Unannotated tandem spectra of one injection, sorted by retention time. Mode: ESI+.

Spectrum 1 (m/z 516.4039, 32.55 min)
345.3357 -> 104; 389.3657 -> 133; 431.4092 -> 58; 442.4830 -> 50; 453.5536 -> 75; 456.7063 -> 75; 460.5050 -> 342; 471.4583 -> 999; 472.4428 -> 49; 481.5641 -> 53; 482.6753 -> 45; 497.5948 -> 192; 498.6021 -> 734; 499.5503 -> 229

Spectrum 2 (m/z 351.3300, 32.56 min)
109.1153 -> 977; 111.1303 -> 441; 113.1463 -> 282; 123.1401 -> 999; 127.1465 -> 247; 137.1673 -> 941; 141.1405 -> 458; 197.1594 -> 341; 225.2802 -> 616; 277.3375 -> 214

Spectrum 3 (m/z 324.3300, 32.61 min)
136.9725 -> 172; 139.0502 -> 150; 152.1960 -> 143; 155.1370 -> 156; 165.1472 -> 252; 184.2206 -> 999; 203.1364 -> 141; 239.2756 -> 327; 241.2996 -> 134; 253.7491 -> 198; 269.2424 -> 239; 279.3261 -> 531; 307.3441 -> 425

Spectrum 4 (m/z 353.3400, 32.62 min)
83.1195 -> 134; 112.1411 -> 136; 123.1284 -> 543; 127.1534 -> 152; 151.1918 -> 507; 167.2176 -> 203; 205.1122 -> 145; 223.2248 -> 121; 244.2923 -> 316; 265.1957 -> 143; 297.3561 -> 999; 318.3300 -> 207; 334.7314 -> 317; 336.3962 -> 886

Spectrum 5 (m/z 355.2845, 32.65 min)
103.1367 -> 53; 113.0183 -> 101; 131.0633 -> 354; 233.2561 -> 407; 243.1637 -> 999; 244.0894 -> 94; 299.3376 -> 907; 300.3089 -> 47; 336.7663 -> 96

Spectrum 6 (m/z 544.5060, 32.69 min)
140.1674 -> 57; 293.3503 -> 32; 432.5269 -> 999; 433.4760 -> 40; 487.5095 -> 63; 488.4277 -> 354; 526.5895 -> 99; 527.5903 -> 47

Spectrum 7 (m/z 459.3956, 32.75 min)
175.1070 -> 101; 291.2482 -> 84; 340.3930 -> 62; 399.3527 -> 133; 400.3849 -> 56; 401.4168 -> 149; 403.3589 -> 824; 413.3776 -> 91; 414.4535 -> 59; 417.4352 -> 49; 423.4485 -> 78; 427.5243 -> 60; 441.4818 -> 999; 442.3962 -> 224

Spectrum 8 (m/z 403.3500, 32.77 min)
160.1817 -> 71; 163.2088 -> 66; 175.1921 -> 147; 176.1837 -> 124; 218.2479 -> 69; 240.2619 -> 97; 244.2803 -> 80; 248.2773 -> 80; 254.3183 -> 117; 255.2676 -> 63; 272.3048 -> 166; 276.3323 -> 107; 383.8634 -> 142; 385.4591 -> 999

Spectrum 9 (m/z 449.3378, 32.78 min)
123.0987 -> 41; 163.1352 -> 33; 375.4185 -> 43; 393.3530 -> 287; 421.5168 -> 63; 431.5114 -> 999; 432.4063 -> 81

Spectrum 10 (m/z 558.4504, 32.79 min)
468.5619 -> 73; 477.5060 -> 74; 497.7118 -> 69; 499.5567 -> 101; 500.6116 -> 175; 501.7730 -> 106; 502.5964 -> 220; 512.7032 -> 51; 513.5518 -> 118; 522.7246 -> 99; 523.5799 -> 92; 539.7330 -> 290; 540.6338 -> 999; 541.5743 -> 654

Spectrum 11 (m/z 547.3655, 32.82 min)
95.0855 -> 944; 97.1014 -> 572; 101.0313 -> 442; 109.1009 -> 999; 110.8884 -> 502; 123.1168 -> 923; 137.1326 -> 640; 140.1435 -> 983; 221.1516 -> 526; 243.0921 -> 453; 327.7549 -> 511; 350.8161 -> 489; 419.7635 -> 537; 491.2789 -> 968

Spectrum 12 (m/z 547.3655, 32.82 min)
433.5286 -> 107; 473.4709 -> 64; 487.4926 -> 142; 488.5299 -> 67; 489.5952 -> 211; 490.5184 -> 78; 491.3942 -> 219; 501.6738 -> 64; 511.5204 -> 224; 514.6069 -> 85; 515.6017 -> 305; 528.6476 -> 282; 529.6195 -> 999; 530.5654 -> 310

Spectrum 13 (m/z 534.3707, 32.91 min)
138.1277 -> 31; 321.1253 -> 171; 377.1879 -> 999; 433.2501 -> 329; 489.3132 -> 35

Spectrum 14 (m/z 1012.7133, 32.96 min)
228.0210 -> 448; 271.3266 -> 137; 359.3677 -> 193; 425.4347 -> 34; 487.5070 -> 162; 513.5601 -> 67; 531.5465 -> 160; 557.7013 -> 46; 575.5936 -> 116; 619.6490 -> 49; 769.8218 -> 74; 813.7830 -> 94; 995.0607 -> 199; 995.9629 -> 999

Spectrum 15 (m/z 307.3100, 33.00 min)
97.0527 -> 514; 111.1341 -> 379; 123.1660 -> 455; 137.1558 -> 422; 163.1523 -> 778; 177.2084 -> 580; 178.2056 -> 812; 191.1987 -> 902; 205.2569 -> 879; 233.2972 -> 588; 237.2950 -> 559; 242.7944 -> 999; 251.2617 -> 767; 279.3241 -> 800

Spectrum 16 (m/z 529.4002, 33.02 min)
394.2440 -> 30; 407.1374 -> 37; 417.4561 -> 72; 471.5395 -> 51; 473.4683 -> 999; 483.5598 -> 45; 485.6970 -> 37; 493.7870 -> 46; 494.6693 -> 46; 510.7468 -> 274; 511.6925 -> 682; 512.6985 -> 112; 521.2496 -> 38

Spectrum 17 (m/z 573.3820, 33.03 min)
461.4613 -> 132; 512.7217 -> 75; 513.6187 -> 89; 515.5052 -> 407; 516.4924 -> 123; 517.6017 -> 198; 525.4476 -> 83; 526.6169 -> 86; 527.5809 -> 120; 528.4858 -> 102; 538.5119 -> 91; 554.6359 -> 485; 555.5778 -> 999; 556.4961 -> 167

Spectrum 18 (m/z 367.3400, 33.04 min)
109.1439 -> 297; 133.1618 -> 516; 145.1119 -> 672; 173.1873 -> 516; 187.2343 -> 385; 199.0860 -> 408; 205.2371 -> 236; 213.2259 -> 517; 215.2271 -> 272; 257.2576 -> 276; 283.3538 -> 355; 293.3610 -> 999; 325.4015 -> 216; 350.2753 -> 238

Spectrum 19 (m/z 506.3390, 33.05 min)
393.4056 -> 51; 394.4655 -> 79; 433.4619 -> 90; 443.5082 -> 54; 446.5158 -> 95; 448.4509 -> 83; 450.1041 -> 188; 460.4801 -> 94; 461.4668 -> 116; 464.5475 -> 54; 471.4142 -> 74; 487.5803 -> 141; 488.5597 -> 999; 489.4843 -> 202

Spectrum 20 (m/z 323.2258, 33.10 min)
109.1260 -> 876; 111.1310 -> 998; 113.1390 -> 315; 123.1620 -> 999; 137.1664 -> 598; 139.1788 -> 334; 141.1852 -> 360; 151.1880 -> 543; 155.1696 -> 258; 179.1952 -> 358; 195.1843 -> 261; 197.2276 -> 356; 235.2880 -> 568; 266.2940 -> 277

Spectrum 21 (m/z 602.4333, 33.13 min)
460.5074 -> 52; 503.6666 -> 66; 515.4958 -> 999; 539.6624 -> 60; 544.5645 -> 123; 545.7076 -> 77; 546.5283 -> 139; 557.6045 -> 112; 566.7231 -> 51; 567.7399 -> 58; 583.7003 -> 151; 584.7035 -> 743; 585.6651 -> 188; 593.5681 -> 56

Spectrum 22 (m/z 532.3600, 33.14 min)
391.4642 -> 90; 469.5405 -> 139; 472.5178 -> 97; 473.3490 -> 63; 474.4936 -> 147; 475.4615 -> 254; 476.4463 -> 580; 487.5312 -> 171; 489.5297 -> 161; 496.7734 -> 73; 497.5222 -> 129; 513.7604 -> 206; 514.6081 -> 999; 515.4689 -> 310

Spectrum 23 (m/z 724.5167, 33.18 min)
196.2341 -> 41; 199.2145 -> 73; 210.2094 -> 999; 210.8582 -> 57; 227.2193 -> 89; 599.7755 -> 47; 600.7096 -> 44; 625.7346 -> 215; 626.6978 -> 138; 630.7342 -> 387; 666.7572 -> 39; 681.7234 -> 43; 705.7332 -> 60; 706.7063 -> 146

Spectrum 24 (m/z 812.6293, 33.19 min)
110.0212 -> 31; 120.9660 -> 178; 146.9816 -> 31; 184.0731 -> 531; 207.9978 -> 999; 605.5489 -> 293; 627.5303 -> 108; 629.4678 -> 76

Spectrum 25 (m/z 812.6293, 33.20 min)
184.1127 -> 112; 208.0524 -> 334; 515.4793 -> 999; 605.8483 -> 351; 627.7396 -> 562; 629.6354 -> 98; 671.7904 -> 110; 710.6447 -> 120; 714.8640 -> 176; 725.7273 -> 393; 735.6754 -> 85; 753.7140 -> 517; 778.6898 -> 135; 794.7295 -> 507

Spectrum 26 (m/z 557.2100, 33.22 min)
183.2025 -> 70; 340.2240 -> 96; 445.5457 -> 30; 499.6514 -> 34; 500.5286 -> 49; 501.5332 -> 58; 511.4704 -> 47; 538.6661 -> 140; 540.1220 -> 999; 540.8978 -> 36

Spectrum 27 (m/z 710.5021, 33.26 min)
195.1238 -> 159; 196.2384 -> 999; 196.8558 -> 125; 569.6760 -> 93; 612.8860 -> 33; 650.7563 -> 44; 651.7628 -> 38; 652.6482 -> 44; 664.8279 -> 39; 691.7012 -> 45; 692.7188 -> 134

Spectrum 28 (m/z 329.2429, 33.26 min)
97.1014 -> 11; 98.9843 -> 15; 156.1749 -> 9; 273.0672 -> 8; 280.2998 -> 30; 281.3033 -> 14; 298.3105 -> 253; 299.3139 -> 208; 329.2429 -> 999

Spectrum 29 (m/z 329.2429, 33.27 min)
125.1161 -> 57; 139.1245 -> 38; 161.1027 -> 46; 189.2214 -> 125; 203.1929 -> 225; 219.2029 -> 197; 251.2680 -> 110; 252.3020 -> 68; 253.1504 -> 184; 259.2771 -> 110; 274.1910 -> 50; 282.2542 -> 36; 293.3582 -> 40; 311.3326 -> 999

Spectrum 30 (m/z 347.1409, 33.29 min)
291.2310 -> 999; 291.9046 -> 125

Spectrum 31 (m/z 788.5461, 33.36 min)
184.0758 -> 165; 603.7203 -> 999; 647.7212 -> 31; 674.6952 -> 42; 675.7101 -> 46; 676.6234 -> 70; 728.6719 -> 34; 752.7339 -> 54; 753.7444 -> 31; 754.8280 -> 161; 769.8262 -> 33; 770.7394 -> 599; 771.6013 -> 37

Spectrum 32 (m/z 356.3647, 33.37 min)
115.0935 -> 36; 135.1302 -> 30; 149.0919 -> 45; 175.2097 -> 57; 189.1555 -> 70; 203.1759 -> 204; 217.2614 -> 170; 231.2274 -> 435; 245.3009 -> 126; 273.2935 -> 999; 274.0725 -> 31; 301.3226 -> 570; 329.4075 -> 50

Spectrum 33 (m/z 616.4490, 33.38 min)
476.6673 -> 265; 503.6091 -> 908; 504.6122 -> 500; 515.5026 -> 507; 516.5752 -> 240; 517.5475 -> 999; 518.6750 -> 290; 529.5944 -> 397; 558.7311 -> 302; 560.6669 -> 160; 571.6762 -> 337; 597.8852 -> 290; 598.7462 -> 621; 599.6237 -> 322

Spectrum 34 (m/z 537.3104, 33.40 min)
281.1693 -> 88; 282.2608 -> 90; 283.3497 -> 42; 479.0096 -> 39; 481.6579 -> 54; 504.2697 -> 288; 518.7120 -> 92; 520.1118 -> 999; 520.8272 -> 37

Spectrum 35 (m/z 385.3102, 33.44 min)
189.2178 -> 105; 217.2771 -> 999

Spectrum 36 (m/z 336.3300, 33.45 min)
98.1202 -> 30; 184.1934 -> 33; 198.2346 -> 33; 212.2414 -> 48; 240.3014 -> 53; 252.2980 -> 37; 280.3521 -> 32; 301.3716 -> 367; 319.3904 -> 999; 320.1359 -> 54

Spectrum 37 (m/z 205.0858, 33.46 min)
119.0997 -> 34; 134.1132 -> 42; 136.1250 -> 44; 149.1724 -> 999; 161.1815 -> 46; 163.1538 -> 963; 164.0765 -> 268; 187.2272 -> 668

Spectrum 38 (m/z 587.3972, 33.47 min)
485.5530 -> 115; 513.6008 -> 82; 524.6461 -> 147; 527.7170 -> 168; 529.5097 -> 349; 530.4266 -> 119; 531.5438 -> 377; 541.7355 -> 115; 543.5720 -> 70; 551.6783 -> 123; 555.5129 -> 96; 568.9021 -> 291; 569.7413 -> 999; 570.7290 -> 155

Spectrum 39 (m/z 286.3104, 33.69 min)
93.1022 -> 396; 111.1244 -> 999; 113.1227 -> 357; 127.9200 -> 233; 130.1207 -> 128; 201.2547 -> 412; 211.1941 -> 298; 213.8025 -> 499; 223.1751 -> 477; 227.2163 -> 722; 229.2741 -> 770; 236.7638 -> 353; 238.7801 -> 113; 270.9245 -> 554

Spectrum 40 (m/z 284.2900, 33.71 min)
133.1589 -> 35; 139.1508 -> 52; 180.1631 -> 37; 200.0204 -> 39; 202.1931 -> 94; 222.9391 -> 60; 227.2754 -> 79; 228.2145 -> 82; 242.2232 -> 162; 251.9572 -> 37; 266.2970 -> 999

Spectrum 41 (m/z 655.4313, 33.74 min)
485.6575 -> 99; 543.5374 -> 108; 553.6288 -> 126; 567.5801 -> 111; 570.5188 -> 126; 595.6791 -> 312; 596.6320 -> 100; 597.6793 -> 235; 599.4265 -> 524; 610.6786 -> 172; 619.6533 -> 143; 636.7628 -> 227; 637.6812 -> 999; 638.6641 -> 453

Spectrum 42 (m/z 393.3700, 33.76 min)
113.1113 -> 422; 136.1518 -> 220; 137.1191 -> 354; 149.0919 -> 873; 150.0646 -> 717; 151.1688 -> 754; 168.2189 -> 210; 193.2175 -> 265; 262.2918 -> 341; 263.3124 -> 360; 279.2876 -> 213; 280.2821 -> 653; 281.3170 -> 999; 376.4187 -> 844

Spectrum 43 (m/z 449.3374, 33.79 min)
111.1335 -> 125; 247.2500 -> 735; 291.3399 -> 179; 361.6693 -> 127; 363.3760 -> 215; 364.3292 -> 123; 371.2970 -> 155; 375.7227 -> 433; 391.6671 -> 999; 393.4464 -> 980; 417.5025 -> 213; 419.5116 -> 160; 430.6781 -> 500; 433.4157 -> 128

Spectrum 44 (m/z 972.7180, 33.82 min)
227.2537 -> 999; 228.2365 -> 35; 271.3211 -> 63; 359.2997 -> 75; 954.7512 -> 40; 955.8811 -> 100

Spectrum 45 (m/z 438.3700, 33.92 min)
326.3800 -> 49; 379.4550 -> 41; 382.4667 -> 201; 393.4812 -> 999; 394.4150 -> 53; 396.4556 -> 32; 402.6771 -> 70; 419.6862 -> 63

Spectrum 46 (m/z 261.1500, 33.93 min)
135.1438 -> 999; 149.1848 -> 33; 191.2381 -> 52; 201.2375 -> 33; 219.2643 -> 37; 233.2874 -> 35; 243.2424 -> 200; 244.1342 -> 34

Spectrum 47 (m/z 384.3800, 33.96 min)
103.1194 -> 999; 175.1991 -> 526; 245.2735 -> 164; 271.2565 -> 168; 282.6992 -> 134; 296.6950 -> 125; 298.3681 -> 201; 325.2639 -> 140; 328.2932 -> 420; 337.3809 -> 910; 339.2967 -> 315; 340.6853 -> 447; 354.8037 -> 493; 355.7014 -> 380

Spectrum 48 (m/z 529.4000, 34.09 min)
398.6602 -> 58; 399.3798 -> 69; 417.3586 -> 86; 454.7343 -> 46; 455.5501 -> 74; 466.5139 -> 52; 469.5119 -> 72; 473.3855 -> 999; 483.5743 -> 91; 484.5645 -> 77; 485.5396 -> 56; 510.6770 -> 139; 511.6025 -> 874; 512.5704 -> 223

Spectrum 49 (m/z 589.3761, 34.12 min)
477.5196 -> 269; 504.3184 -> 104; 515.5926 -> 80; 526.6534 -> 120; 529.6770 -> 370; 530.7121 -> 206; 531.6157 -> 218; 532.8744 -> 110; 533.5208 -> 124; 544.6310 -> 171; 552.8052 -> 88; 553.6885 -> 120; 571.4795 -> 999; 572.5500 -> 111

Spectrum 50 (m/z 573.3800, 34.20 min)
515.5583 -> 35; 517.4641 -> 94; 531.5112 -> 42; 554.7614 -> 90; 555.5542 -> 999

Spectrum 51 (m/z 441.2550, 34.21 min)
315.2915 -> 35; 329.3597 -> 34; 339.4204 -> 36; 385.3803 -> 999; 395.4512 -> 259; 423.4937 -> 159

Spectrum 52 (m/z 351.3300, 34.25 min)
141.1532 -> 267; 163.2011 -> 234; 169.0996 -> 293; 179.2150 -> 692; 189.2222 -> 235; 225.2578 -> 999; 231.2896 -> 388; 263.2914 -> 368; 291.3557 -> 290; 332.6832 -> 285

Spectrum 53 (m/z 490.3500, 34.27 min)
151.1576 -> 30; 273.1879 -> 219; 305.2585 -> 44; 329.2874 -> 44; 433.5089 -> 33; 434.4064 -> 36; 455.4229 -> 114; 472.6790 -> 306; 473.4904 -> 999

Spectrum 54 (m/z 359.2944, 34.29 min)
135.0901 -> 80; 149.1537 -> 999; 177.2072 -> 84; 187.1596 -> 43; 201.1857 -> 349; 202.0583 -> 51; 215.2361 -> 474; 215.8922 -> 81; 219.1561 -> 141; 247.3117 -> 47; 257.3078 -> 82; 303.3793 -> 158; 313.6690 -> 59; 340.6799 -> 339

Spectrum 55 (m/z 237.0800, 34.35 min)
116.9681 -> 791; 134.9786 -> 102; 195.0360 -> 999; 237.0832 -> 60

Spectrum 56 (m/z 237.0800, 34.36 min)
154.1541 -> 43; 177.1269 -> 36; 195.0667 -> 999; 219.2245 -> 116

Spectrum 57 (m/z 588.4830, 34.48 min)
476.5482 -> 92; 503.3712 -> 49; 507.4437 -> 48; 514.5969 -> 47; 525.5623 -> 55; 528.0583 -> 80; 528.7919 -> 68; 530.6470 -> 117; 532.6066 -> 108; 543.4497 -> 999; 544.1622 -> 54; 570.5860 -> 497; 571.5732 -> 129; 579.8231 -> 52

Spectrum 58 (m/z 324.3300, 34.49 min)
119.1127 -> 205; 123.0860 -> 347; 124.0736 -> 794; 125.1387 -> 185; 150.9954 -> 207; 165.1932 -> 999; 193.1629 -> 197; 205.1964 -> 227; 211.2526 -> 429; 239.2974 -> 195; 240.2015 -> 526; 283.3307 -> 268; 297.3532 -> 187

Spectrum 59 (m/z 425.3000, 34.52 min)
99.1088 -> 298; 100.0947 -> 106; 140.1811 -> 238; 141.1217 -> 142; 155.1950 -> 205; 156.1835 -> 107; 267.3123 -> 33; 313.3510 -> 58; 369.3712 -> 999; 407.5020 -> 348

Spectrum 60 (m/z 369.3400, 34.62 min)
85.1136 -> 668; 149.0793 -> 211; 243.2561 -> 999; 245.1874 -> 116; 285.3290 -> 441; 286.0718 -> 62; 295.3460 -> 103; 349.6546 -> 35

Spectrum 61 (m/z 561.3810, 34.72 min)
443.5357 -> 52; 473.6710 -> 57; 497.7798 -> 40; 500.5872 -> 39; 502.9422 -> 54; 503.5987 -> 190; 504.6878 -> 87; 505.5719 -> 153; 525.6600 -> 97; 529.7294 -> 40; 533.6982 -> 42; 542.6592 -> 242; 543.6838 -> 999; 544.7595 -> 109

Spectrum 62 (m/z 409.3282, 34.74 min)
123.1598 -> 999; 125.1642 -> 124; 137.1272 -> 117; 151.1919 -> 246; 185.1980 -> 171; 219.2513 -> 79; 281.7027 -> 70; 354.0614 -> 934; 355.4337 -> 97; 365.6538 -> 133; 378.6878 -> 68; 381.4643 -> 125

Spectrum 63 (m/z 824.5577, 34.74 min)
92.9300 -> 61; 184.0732 -> 999; 207.9977 -> 114; 230.7577 -> 69; 241.8204 -> 70; 251.7885 -> 60; 309.8494 -> 61; 475.5229 -> 61; 498.3908 -> 59; 636.8583 -> 58; 639.4903 -> 121; 665.5143 -> 88; 683.5186 -> 104; 763.4886 -> 84

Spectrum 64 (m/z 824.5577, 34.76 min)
639.7863 -> 613; 683.8282 -> 168; 711.7568 -> 101; 712.6954 -> 176; 737.6742 -> 130; 739.7223 -> 133; 761.4908 -> 109; 765.5914 -> 796; 766.5848 -> 148; 780.8831 -> 102; 781.7748 -> 152; 790.8810 -> 158; 806.7727 -> 999; 807.7251 -> 113

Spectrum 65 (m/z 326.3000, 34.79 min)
95.1153 -> 176; 116.1534 -> 56; 123.1587 -> 179; 136.0402 -> 50; 139.0254 -> 69; 154.1960 -> 45; 155.1489 -> 45; 158.2001 -> 48; 165.1768 -> 180; 179.1632 -> 110; 268.3345 -> 999; 285.3112 -> 66; 289.3554 -> 56; 309.3149 -> 144

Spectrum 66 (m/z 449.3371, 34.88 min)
123.1063 -> 276; 151.1683 -> 160; 229.2464 -> 102; 239.2969 -> 72; 321.3127 -> 115; 392.3524 -> 245; 393.4066 -> 999; 417.6519 -> 135; 419.6577 -> 166; 432.4888 -> 288; 433.4273 -> 109

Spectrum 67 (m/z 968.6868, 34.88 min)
171.1379 -> 119; 227.2004 -> 999; 283.2632 -> 120

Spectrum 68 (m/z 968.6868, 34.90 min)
513.6112 -> 89; 543.7040 -> 59; 587.4362 -> 60; 806.8087 -> 65; 828.7407 -> 63; 855.9167 -> 153; 856.8798 -> 75; 883.9023 -> 132; 908.8848 -> 62; 910.7267 -> 91; 934.0767 -> 64; 949.8998 -> 63; 950.8801 -> 188; 951.8950 -> 999

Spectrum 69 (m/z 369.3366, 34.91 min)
111.0452 -> 38; 129.0811 -> 165; 147.0786 -> 183; 203.2099 -> 50; 241.2273 -> 217; 259.2375 -> 671; 315.3456 -> 49; 329.3083 -> 381; 335.4130 -> 312; 353.4367 -> 999; 354.3224 -> 33

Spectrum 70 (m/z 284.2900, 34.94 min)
102.0874 -> 37; 171.1468 -> 33; 181.1844 -> 43; 209.2403 -> 80; 212.1529 -> 55; 214.2518 -> 53; 223.0385 -> 132; 224.1959 -> 228; 225.1523 -> 111; 227.2826 -> 112; 228.2864 -> 126; 239.3007 -> 214; 266.2987 -> 999; 267.2407 -> 589

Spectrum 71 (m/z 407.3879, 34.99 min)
95.0856 -> 427; 97.1012 -> 274; 109.1012 -> 776; 111.1168 -> 251; 121.1012 -> 148; 123.1168 -> 999; 137.1324 -> 374; 151.1482 -> 234; 165.1635 -> 170; 295.2604 -> 329; 349.3463 -> 181; 351.2301 -> 224; 365.3769 -> 165; 389.3760 -> 144

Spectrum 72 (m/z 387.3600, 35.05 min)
135.1247 -> 119; 159.1783 -> 112; 175.2254 -> 101; 201.2271 -> 84; 217.2265 -> 161; 257.3213 -> 99; 260.3121 -> 153; 303.3604 -> 344; 313.3333 -> 84; 330.2872 -> 85; 331.3617 -> 999; 332.3784 -> 92; 341.4111 -> 164; 345.4253 -> 152

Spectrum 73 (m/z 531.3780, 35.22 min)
227.0827 -> 87; 269.0933 -> 35; 321.1241 -> 186; 363.1344 -> 40; 377.1872 -> 999; 419.1971 -> 190; 433.2490 -> 215; 475.2560 -> 39

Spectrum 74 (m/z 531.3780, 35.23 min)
419.3226 -> 81; 475.3857 -> 999; 476.0949 -> 75; 489.4563 -> 64; 513.6262 -> 90

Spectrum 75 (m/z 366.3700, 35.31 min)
100.1278 -> 265; 137.1673 -> 104; 198.2451 -> 999; 227.0035 -> 175; 240.9531 -> 164; 254.9503 -> 267; 322.7425 -> 52; 349.4174 -> 168; 350.1400 -> 50

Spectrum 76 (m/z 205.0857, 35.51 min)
97.1124 -> 94; 109.1362 -> 414; 111.1494 -> 49; 118.1322 -> 35; 122.1280 -> 40; 135.9137 -> 138; 142.9989 -> 32; 146.1883 -> 114; 147.1695 -> 137; 149.0792 -> 999; 177.0443 -> 377; 196.1208 -> 43

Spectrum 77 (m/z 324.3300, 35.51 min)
86.0849 -> 415; 97.0324 -> 228; 109.1392 -> 136; 111.1207 -> 436; 139.1809 -> 181; 152.1448 -> 121; 180.2194 -> 130; 184.2380 -> 189; 236.2401 -> 121; 279.2309 -> 592; 281.1897 -> 125; 305.3438 -> 301; 306.3718 -> 999; 308.2520 -> 244

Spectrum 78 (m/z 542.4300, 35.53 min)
123.1169 -> 348; 124.1202 -> 164; 283.2633 -> 38; 284.2673 -> 53; 285.2704 -> 26; 300.2899 -> 31; 301.2930 -> 50; 302.2956 -> 24; 340.3211 -> 401; 341.3242 -> 778; 342.3272 -> 558; 367.3417 -> 25; 368.3430 -> 26; 542.4307 -> 999

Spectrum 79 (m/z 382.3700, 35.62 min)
116.1413 -> 636; 126.1686 -> 257; 149.1400 -> 195; 165.0682 -> 289; 175.1806 -> 144; 235.0275 -> 142; 285.2812 -> 233; 325.4015 -> 424; 327.2831 -> 349; 363.8624 -> 999

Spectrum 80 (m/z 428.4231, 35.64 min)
129.0138 -> 69; 209.1342 -> 67; 242.2722 -> 60; 270.3004 -> 245; 319.1061 -> 708; 341.2234 -> 431; 342.3036 -> 98; 343.3066 -> 110; 354.4047 -> 271; 372.4409 -> 999; 381.6596 -> 136; 384.6799 -> 94; 395.9347 -> 75; 411.4987 -> 645

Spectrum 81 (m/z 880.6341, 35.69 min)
227.2463 -> 999; 227.8746 -> 128; 487.4860 -> 52; 531.5850 -> 34; 863.0409 -> 37; 863.8470 -> 205

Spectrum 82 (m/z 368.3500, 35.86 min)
95.0854 -> 96; 97.1013 -> 109; 102.0915 -> 72; 109.1012 -> 100; 111.1163 -> 91; 123.1167 -> 106; 132.1380 -> 53; 137.1325 -> 62; 270.3155 -> 83; 282.3154 -> 378; 298.3102 -> 999; 310.3103 -> 366; 340.3572 -> 500; 350.3408 -> 601

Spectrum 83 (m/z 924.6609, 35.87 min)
171.1379 -> 165; 227.2005 -> 999; 283.2632 -> 170

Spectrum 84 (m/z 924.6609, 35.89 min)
227.2536 -> 999; 283.3183 -> 263; 906.6312 -> 38; 907.9023 -> 136

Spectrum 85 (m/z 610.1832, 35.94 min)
149.0448 -> 180; 167.0553 -> 67; 221.0840 -> 272; 225.0428 -> 33; 239.0946 -> 178; 281.0511 -> 140; 285.0095 -> 378; 299.0616 -> 251; 344.9763 -> 62; 355.0696 -> 999; 400.9846 -> 105; 415.0359 -> 99; 418.9952 -> 93

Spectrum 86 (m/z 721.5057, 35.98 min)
184.1514 -> 715; 386.4325 -> 232; 535.5388 -> 236; 597.6423 -> 237; 608.9044 -> 222; 609.7438 -> 547; 623.7710 -> 465; 645.6521 -> 256; 661.7778 -> 999; 663.6790 -> 900; 676.6281 -> 316; 702.8606 -> 773; 703.7581 -> 936; 704.7595 -> 420

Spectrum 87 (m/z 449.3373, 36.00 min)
123.1071 -> 713; 163.1824 -> 206; 179.2223 -> 224; 205.2024 -> 210; 317.3579 -> 207; 327.3748 -> 172; 350.4135 -> 156; 351.4252 -> 174; 391.4768 -> 853; 393.4207 -> 998; 404.4876 -> 541; 413.4692 -> 999; 417.4951 -> 448; 433.3487 -> 291

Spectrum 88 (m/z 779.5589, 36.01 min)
116.1070 -> 279; 128.0686 -> 46; 162.0723 -> 51; 173.8714 -> 52; 184.0731 -> 999; 185.0765 -> 124; 201.7726 -> 51; 283.0210 -> 70; 286.9906 -> 54; 357.1517 -> 58; 421.9003 -> 47; 439.1881 -> 78; 475.2196 -> 47; 643.8137 -> 48

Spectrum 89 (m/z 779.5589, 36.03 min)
594.7374 -> 199; 638.8646 -> 291; 655.5270 -> 287; 664.7458 -> 163; 667.7664 -> 159; 681.8711 -> 307; 694.7694 -> 168; 719.7649 -> 466; 721.7855 -> 382; 733.4872 -> 152; 761.1171 -> 285; 761.8053 -> 999; 762.8422 -> 211; 767.9027 -> 149

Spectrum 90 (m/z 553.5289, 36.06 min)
441.3310 -> 81; 479.4194 -> 70; 493.4370 -> 173; 494.5966 -> 63; 495.6501 -> 204; 496.5346 -> 217; 497.4532 -> 999; 507.7170 -> 59; 508.5606 -> 116; 517.4754 -> 75; 521.5921 -> 90; 534.6734 -> 140; 535.5645 -> 703; 536.6893 -> 338

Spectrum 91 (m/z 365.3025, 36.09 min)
95.1305 -> 417; 153.1513 -> 287; 163.1250 -> 371; 179.1529 -> 999; 197.2054 -> 816; 251.2045 -> 250; 318.6846 -> 319

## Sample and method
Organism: Homo sapiens
MS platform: LTQ Orbitrap Velos
Preparation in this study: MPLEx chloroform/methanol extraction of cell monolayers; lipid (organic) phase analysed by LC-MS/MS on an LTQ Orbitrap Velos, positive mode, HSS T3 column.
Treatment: icMERS-CoV infection
Method: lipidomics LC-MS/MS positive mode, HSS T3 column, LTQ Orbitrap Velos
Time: 24 h
Material: primary human airway epithelial cells
Data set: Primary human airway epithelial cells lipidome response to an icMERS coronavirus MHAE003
